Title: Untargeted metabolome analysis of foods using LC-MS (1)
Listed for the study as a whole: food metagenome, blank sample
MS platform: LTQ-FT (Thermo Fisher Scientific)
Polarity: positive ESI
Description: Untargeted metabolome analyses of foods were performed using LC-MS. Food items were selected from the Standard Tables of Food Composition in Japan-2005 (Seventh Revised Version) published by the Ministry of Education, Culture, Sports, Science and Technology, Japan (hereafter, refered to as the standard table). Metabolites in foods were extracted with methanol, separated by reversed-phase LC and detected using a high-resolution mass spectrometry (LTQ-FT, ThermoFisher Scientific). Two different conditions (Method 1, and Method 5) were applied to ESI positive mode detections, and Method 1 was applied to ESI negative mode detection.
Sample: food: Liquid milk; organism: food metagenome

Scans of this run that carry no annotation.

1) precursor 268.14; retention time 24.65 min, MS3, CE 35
[
212.093 <100>
252.169 <5>
]

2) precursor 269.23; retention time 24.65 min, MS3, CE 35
[
213.197 <100>
212.428 <57>
252.991 <18>
]

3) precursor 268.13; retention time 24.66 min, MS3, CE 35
[
212.176 <100>
252.574 <3>
251.966 <2>
183.992 <2>
123.501 <2>
]

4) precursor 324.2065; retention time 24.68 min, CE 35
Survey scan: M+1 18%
[
268.211 <100>
212.113 <4>
]

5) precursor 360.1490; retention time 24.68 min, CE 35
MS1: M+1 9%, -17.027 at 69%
[
343.085 <100>
342.409 <66>
206.246 <17>
320.692 <13>
314.023 <11>
325.033 <10>
301.234 <9>
110.024 <9>
271.295 <7>
351.275 <7>
262.113 <7>
323.869 <7>
301.860 <6>
338.654 <6>
272.033 <6>
162.958 <5>
319.115 <5>
292.699 <4>
293.333 <3>
318.212 <3>
357.436 <2>
328.974 <2>
]

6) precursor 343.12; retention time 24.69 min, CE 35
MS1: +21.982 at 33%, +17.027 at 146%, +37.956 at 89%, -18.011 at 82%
[
163.121 <100>
135.804 <89>
179.877 <40>
325.020 <38>
210.549 <33>
]

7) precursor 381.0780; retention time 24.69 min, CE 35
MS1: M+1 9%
[
362.656 <100>
186.831 <75>
164.087 <53>
291.074 <46>
336.245 <38>
323.787 <25>
]

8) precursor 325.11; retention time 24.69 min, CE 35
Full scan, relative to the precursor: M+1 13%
[
269.236 <100>
268.127 <44>
288.851 <11>
213.087 <4>
271.042 <4>
212.167 <2>
306.755 <2>
184.108 <2>
216.922 <1>
252.919 <1>
]

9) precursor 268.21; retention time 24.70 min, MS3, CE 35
[
212.142 <100>
252.152 <3>
]

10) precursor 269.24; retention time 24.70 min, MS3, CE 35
[
213.096 <100>
211.980 <32>
253.283 <12>
166.103 <4>
132.105 <2>
183.107 <1>
]

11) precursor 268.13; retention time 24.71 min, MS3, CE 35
[
212.131 <100>
184.318 <4>
128.226 <2>
252.227 <1>
90.211 <1>
]

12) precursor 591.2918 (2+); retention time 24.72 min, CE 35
[
850.523 <100>
332.175 <34>
851.683 <32>
582.716 <18>
914.672 <16>
931.541 <12>
361.361 <11>
833.572 <9>
573.849 <7>
379.097 <7>
251.077 <6>
675.389 <6>
411.014 <5>
1044.693 <5>
518.202 <4>
751.980 <4>
804.409 <4>
501.237 <4>
913.847 <4>
185.087 <4>
508.852 <4>
600.400 <4>
]

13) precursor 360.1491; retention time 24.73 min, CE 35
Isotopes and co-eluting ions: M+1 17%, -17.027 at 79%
[
342.978 <100>
325.067 <8>
345.832 <8>
339.332 <6>
228.180 <3>
218.192 <3>
197.803 <2>
329.182 <1>
]

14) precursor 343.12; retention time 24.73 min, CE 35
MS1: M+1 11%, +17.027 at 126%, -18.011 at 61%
[
324.975 <100>
331.893 <69>
328.686 <55>
162.950 <34>
322.773 <31>
279.161 <21>
217.131 <21>
226.250 <17>
181.178 <14>
301.859 <13>
204.215 <12>
258.122 <7>
270.766 <7>
282.917 <6>
251.094 <5>
109.037 <5>
325.996 <4>
280.219 <4>
]

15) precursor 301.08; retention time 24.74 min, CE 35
[
169.047 <100>
282.885 <3>
259.922 <1>
]

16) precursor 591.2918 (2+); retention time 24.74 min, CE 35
[
850.546 <100>
332.183 <46>
851.491 <31>
931.440 <23>
582.291 <20>
431.426 <12>
751.488 <10>
583.068 <9>
852.512 <9>
833.576 <8>
832.468 <8>
518.196 <7>
573.903 <7>
1044.675 <7>
474.413 <7>
803.417 <6>
523.474 <6>
235.154 <6>
914.734 <5>
932.358 <4>
361.312 <4>
933.205 <4>
]

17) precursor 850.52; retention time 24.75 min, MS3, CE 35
[
832.737 <100>
833.607 <55>
606.657 <34>
582.658 <32>
600.481 <27>
361.244 <24>
815.666 <22>
594.512 <21>
704.605 <17>
814.527 <17>
805.544 <17>
344.250 <16>
804.838 <14>
576.196 <13>
343.213 <12>
737.559 <11>
751.448 <11>
831.975 <11>
822.569 <11>
614.238 <10>
593.030 <9>
472.284 <9>
]

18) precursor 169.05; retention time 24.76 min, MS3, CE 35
[
140.925 <100>
151.943 <51>
125.702 <9>
]

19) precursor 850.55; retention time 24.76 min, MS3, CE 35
[
832.545 <100>
833.514 <86>
582.518 <53>
822.484 <23>
814.499 <13>
675.435 <12>
576.371 <11>
296.424 <10>
733.611 <9>
594.436 <9>
607.159 <9>
723.531 <8>
815.601 <8>
583.479 <8>
751.369 <8>
756.323 <8>
600.214 <7>
409.355 <7>
465.654 <7>
705.331 <6>
370.446 <6>
689.606 <5>
]

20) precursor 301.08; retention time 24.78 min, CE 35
[
168.991 <100>
283.132 <2>
]

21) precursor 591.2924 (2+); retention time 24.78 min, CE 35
[
850.519 <100>
851.476 <36>
332.090 <31>
582.437 <22>
931.571 <13>
914.291 <12>
833.609 <11>
474.726 <10>
251.163 <10>
751.595 <9>
367.930 <8>
436.218 <8>
517.724 <7>
431.301 <6>
832.594 <6>
1044.303 <6>
235.132 <6>
432.312 <5>
445.462 <5>
184.969 <4>
508.739 <4>
636.605 <4>
]

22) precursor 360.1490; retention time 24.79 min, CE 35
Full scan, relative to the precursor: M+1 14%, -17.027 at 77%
[
343.036 <100>
300.123 <17>
298.071 <15>
341.712 <11>
311.676 <9>
325.018 <7>
278.848 <7>
267.898 <3>
344.108 <2>
255.132 <2>
238.993 <2>
]

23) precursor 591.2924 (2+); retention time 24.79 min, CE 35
[
850.549 <100>
851.580 <44>
332.188 <42>
582.630 <33>
931.490 <19>
751.492 <14>
474.303 <14>
235.070 <13>
852.566 <11>
250.988 <9>
832.474 <9>
518.037 <8>
333.195 <8>
223.212 <8>
914.586 <7>
833.664 <6>
600.571 <6>
1044.827 <6>
618.521 <6>
568.551 <5>
533.847 <5>
915.432 <5>
]

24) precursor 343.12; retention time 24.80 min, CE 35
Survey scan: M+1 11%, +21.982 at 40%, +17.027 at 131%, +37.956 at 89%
[
324.784 <100>
327.995 <91>
116.000 <78>
328.732 <75>
331.888 <72>
304.672 <43>
211.044 <38>
]

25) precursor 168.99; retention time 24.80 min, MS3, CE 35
[
151.974 <100>
140.998 <83>
126.011 <5>
]

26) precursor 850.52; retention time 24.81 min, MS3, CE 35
[
832.379 <100>
833.499 <68>
583.508 <24>
735.585 <20>
722.587 <18>
582.504 <16>
805.328 <8>
804.612 <8>
576.367 <7>
814.421 <7>
555.411 <6>
426.503 <6>
361.069 <6>
594.377 <5>
564.359 <5>
257.815 <5>
705.683 <4>
822.584 <4>
362.327 <4>
713.614 <4>
593.236 <4>
548.686 <4>
]

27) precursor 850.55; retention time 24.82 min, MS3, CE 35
[
833.512 <100>
832.247 <26>
583.317 <16>
834.328 <15>
805.847 <14>
466.354 <13>
600.491 <13>
716.714 <12>
350.320 <11>
408.756 <10>
379.475 <10>
601.239 <9>
382.459 <8>
609.623 <7>
369.087 <7>
814.379 <6>
361.545 <5>
694.965 <4>
713.212 <3>
]

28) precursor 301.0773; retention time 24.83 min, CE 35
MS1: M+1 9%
[
168.949 <100>
283.156 <2>
235.113 <1>
]

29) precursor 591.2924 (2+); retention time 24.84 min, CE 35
[
850.492 <100>
332.211 <37>
851.644 <32>
582.472 <17>
251.100 <13>
474.488 <12>
931.587 <11>
573.347 <9>
914.505 <9>
832.386 <8>
431.372 <7>
185.130 <7>
223.090 <6>
333.229 <6>
517.925 <6>
833.451 <6>
574.055 <6>
752.656 <6>
932.767 <5>
751.580 <5>
1044.551 <5>
803.284 <5>
]

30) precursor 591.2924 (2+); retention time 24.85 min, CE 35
[
850.501 <100>
332.234 <45>
851.588 <29>
582.603 <19>
914.371 <17>
833.393 <14>
474.481 <11>
223.328 <11>
932.581 <8>
852.567 <8>
468.390 <8>
509.286 <7>
517.845 <7>
333.180 <6>
461.242 <6>
933.599 <6>
915.694 <5>
459.917 <5>
751.546 <5>
410.871 <4>
784.251 <4>
1044.579 <4>
]

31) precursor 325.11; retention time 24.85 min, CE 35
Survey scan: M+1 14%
[
269.251 <100>
268.214 <50>
288.875 <7>
306.919 <2>
162.998 <1>
252.862 <1>
194.981 <1>
179.117 <1>
279.800 <1>
]

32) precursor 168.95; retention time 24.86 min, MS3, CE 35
[
140.992 <100>
151.907 <50>
125.794 <3>
]

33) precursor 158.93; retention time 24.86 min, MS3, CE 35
[
96.889 <100>
114.763 <26>
117.837 <11>
140.557 <5>
100.976 <4>
112.791 <2>
]

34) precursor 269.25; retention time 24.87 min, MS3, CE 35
[
213.095 <100>
212.116 <27>
253.057 <9>
185.064 <2>
184.139 <2>
129.938 <2>
156.010 <1>
]

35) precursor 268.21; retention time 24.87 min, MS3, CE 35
[
212.066 <100>
252.234 <6>
213.097 <6>
166.121 <3>
]

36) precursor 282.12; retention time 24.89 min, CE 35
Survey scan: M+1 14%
[
150.007 <100>
264.070 <1>
]

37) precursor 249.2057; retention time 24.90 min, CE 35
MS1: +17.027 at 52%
[
172.868 <100>
114.887 <21>
175.046 <14>
230.908 <9>
116.946 <7>
100.909 <6>
189.103 <4>
221.082 <4>
203.126 <3>
240.141 <3>
176.022 <2>
126.832 <2>
208.108 <2>
168.206 <2>
190.982 <2>
204.140 <1>
204.998 <1>
]

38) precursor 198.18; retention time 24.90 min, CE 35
[
180.023 <100>
82.974 <89>
107.045 <79>
97.100 <54>
125.005 <48>
163.096 <47>
110.951 <38>
69.014 <37>
157.075 <35>
99.946 <27>
128.135 <26>
120.933 <25>
81.006 <22>
95.018 <17>
156.119 <13>
169.213 <12>
114.003 <11>
70.997 <11>
109.087 <11>
181.098 <10>
109.990 <10>
115.873 <7>
]

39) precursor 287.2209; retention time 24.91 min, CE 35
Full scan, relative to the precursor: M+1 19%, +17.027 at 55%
[
269.307 <100>
256.878 <30>
225.012 <21>
142.916 <19>
270.149 <14>
245.223 <12>
187.021 <12>
219.015 <10>
174.848 <10>
271.049 <9>
228.854 <9>
245.892 <8>
264.045 <8>
227.052 <8>
265.921 <8>
225.917 <7>
172.954 <7>
160.938 <6>
223.024 <6>
277.830 <6>
175.903 <5>
252.041 <5>
]

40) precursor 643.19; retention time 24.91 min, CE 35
[
579.681 <100>
624.744 <99>
520.318 <59>
]

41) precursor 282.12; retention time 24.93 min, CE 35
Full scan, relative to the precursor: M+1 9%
[
149.983 <100>
]

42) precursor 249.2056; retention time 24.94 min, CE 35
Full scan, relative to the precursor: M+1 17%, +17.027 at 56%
[
172.998 <100>
114.862 <21>
174.817 <19>
231.154 <13>
100.920 <7>
179.144 <4>
193.150 <4>
142.990 <2>
213.199 <2>
188.779 <2>
231.993 <2>
145.038 <2>
191.216 <2>
221.209 <2>
233.052 <1>
152.858 <1>
]

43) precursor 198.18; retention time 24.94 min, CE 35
[
97.011 <100>
180.081 <76>
121.032 <71>
82.908 <70>
156.990 <66>
92.933 <54>
114.115 <50>
124.928 <49>
106.975 <38>
163.092 <37>
110.957 <37>
155.968 <37>
81.085 <33>
68.902 <29>
128.142 <21>
84.870 <18>
99.941 <18>
72.033 <15>
169.887 <14>
174.924 <14>
123.119 <13>
94.084 <12>
]

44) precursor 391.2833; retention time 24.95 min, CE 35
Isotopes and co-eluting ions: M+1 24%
[
280.083 <100>
148.786 <94>
149.995 <75>
166.432 <31>
167.111 <18>
]

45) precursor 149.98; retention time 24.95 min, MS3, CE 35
[
93.851 <100>
108.837 <65>
]

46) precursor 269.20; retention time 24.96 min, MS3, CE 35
[
213.198 <100>
211.997 <24>
253.083 <12>
185.120 <2>
150.118 <1>
157.764 <1>
]

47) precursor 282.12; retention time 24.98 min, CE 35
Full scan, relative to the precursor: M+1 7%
[
150.077 <100>
236.187 <2>
]

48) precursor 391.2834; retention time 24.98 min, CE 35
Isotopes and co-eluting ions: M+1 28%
[
148.990 <100>
150.046 <71>
166.884 <35>
280.228 <32>
333.712 <15>
295.261 <10>
314.826 <8>
382.356 <7>
374.806 <7>
307.307 <7>
266.044 <6>
167.795 <4>
112.911 <4>
144.905 <2>
]

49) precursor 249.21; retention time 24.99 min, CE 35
[
172.987 <100>
114.839 <30>
231.070 <18>
116.931 <12>
174.968 <11>
100.873 <6>
203.056 <4>
192.919 <3>
206.012 <2>
204.068 <2>
228.776 <2>
221.152 <2>
232.023 <1>
108.981 <1>
147.908 <1>
187.017 <1>
135.070 <1>
219.078 <1>
]

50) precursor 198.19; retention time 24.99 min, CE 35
[
180.065 <100>
156.954 <60>
82.918 <36>
107.012 <33>
94.915 <30>
153.980 <28>
121.038 <24>
163.041 <24>
110.988 <24>
170.144 <22>
80.951 <22>
72.075 <16>
99.897 <14>
84.897 <13>
85.896 <8>
138.868 <8>
127.885 <7>
156.019 <6>
66.965 <6>
127.156 <6>
142.119 <6>
124.054 <5>
]

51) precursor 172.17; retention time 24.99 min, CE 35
[
130.824 <100>
154.116 <14>
151.002 <10>
125.940 <7>
]

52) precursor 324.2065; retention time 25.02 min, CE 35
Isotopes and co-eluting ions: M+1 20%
[
268.152 <100>
212.172 <3>
306.289 <1>
]

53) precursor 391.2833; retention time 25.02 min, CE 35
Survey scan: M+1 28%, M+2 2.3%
[
279.070 <100>
149.009 <51>
166.850 <44>
224.201 <41>
149.833 <34>
113.932 <29>
358.286 <12>
118.102 <9>
]

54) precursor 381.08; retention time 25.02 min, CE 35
[
320.922 <100>
338.149 <98>
352.876 <65>
261.222 <46>
341.113 <37>
324.975 <37>
362.989 <24>
]

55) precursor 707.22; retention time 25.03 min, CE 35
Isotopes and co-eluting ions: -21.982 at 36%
[
365.150 <100>
684.440 <60>
527.534 <33>
698.610 <15>
366.832 <4>
]

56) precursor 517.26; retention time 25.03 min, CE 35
[
371.234 <100>
343.205 <38>
258.104 <29>
260.091 <14>
499.187 <10>
325.084 <6>
243.073 <4>
284.780 <4>
352.949 <4>
215.193 <3>
499.990 <2>
389.120 <1>
452.932 <1>
]

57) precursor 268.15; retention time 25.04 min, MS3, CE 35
[
212.065 <100>
252.182 <9>
184.020 <1>
]

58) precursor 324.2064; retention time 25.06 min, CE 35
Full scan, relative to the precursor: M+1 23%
[
268.140 <100>
212.190 <3>
]

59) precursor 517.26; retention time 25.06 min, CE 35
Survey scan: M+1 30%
[
371.240 <100>
343.158 <64>
499.391 <24>
258.068 <21>
398.056 <6>
243.102 <6>
326.185 <6>
437.061 <5>
482.530 <3>
353.090 <3>
507.685 <3>
]

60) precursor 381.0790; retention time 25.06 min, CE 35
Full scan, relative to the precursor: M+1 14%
[
335.167 <100>
352.680 <67>
339.988 <56>
235.013 <34>
309.093 <13>
]
